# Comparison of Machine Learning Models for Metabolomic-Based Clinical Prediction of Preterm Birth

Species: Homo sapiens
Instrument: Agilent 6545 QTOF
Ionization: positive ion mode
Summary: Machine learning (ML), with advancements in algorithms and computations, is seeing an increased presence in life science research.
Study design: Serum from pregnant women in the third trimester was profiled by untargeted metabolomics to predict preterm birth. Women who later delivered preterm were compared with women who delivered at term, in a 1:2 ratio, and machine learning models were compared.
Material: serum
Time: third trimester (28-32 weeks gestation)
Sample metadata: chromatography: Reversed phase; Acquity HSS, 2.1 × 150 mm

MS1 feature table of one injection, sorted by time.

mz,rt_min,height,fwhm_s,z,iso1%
250.105,3.30,1.1e3,5,-,-
272.135,3.31,1.6e3,3,-,-
309.180,3.31,1.5e3,5,-,-
194.079,3.31,1.2e3,4,-,-
209.079,3.32,1.8e3,4,-,-
191.093,3.32,2.6e3,3,-,-
152.107,3.32,8.3e2,4,-,-
243.084,3.33,2.2e3,6,-,-
225.073,3.33,1.9e3,11,-,-
287.110,3.33,1.0e3,4,-,-
273.132,3.33,5.5e2,6,-,-
199.058,3.34,3.8e3,4,1,8
351.152,3.34,9.6e2,6,-,-
192.098,3.34,7.4e2,3,-,-
197.128,3.34,6.5e2,4,-,-
280.129,3.34,1.5e3,3,-,-
195.075,3.34,1.4e3,4,-,-
111.081,3.34,1.1e3,15,-,-
542.293,3.35,2.4e3,3,1,24
121.539,3.35,6.8e2,5,-,-
219.018,3.35,5.5e2,5,-,-
182.079,3.35,2.2e3,5,-,-
228.124,3.35,1.3e3,5,-,-
103.529,3.35,1.2e3,4,-,-
357.089,3.35,1.1e3,3,-,-
110.012,3.35,9.6e2,4,-,-
329.090,3.35,8.3e2,3,-,-
349.139,3.35,7.0e2,5,-,-
114.969,3.35,6.9e2,4,-,-
124.991,3.35,6.3e2,4,-,-
363.132,3.36,4.1e3,3,1,12
145.086,3.36,3.3e3,4,1,12
173.065,3.36,2.5e3,3,2,15
167.068,3.36,1.8e3,4,-,-
57.070,3.36,1.5e3,4,-,-
391.131,3.36,1.4e3,3,-,-
525.220,3.36,1.2e3,2,-,-
124.008,3.36,1.1e3,4,-,-
245.102,3.36,8.6e2,1,-,-
196.095,3.36,8.1e2,15,-,-
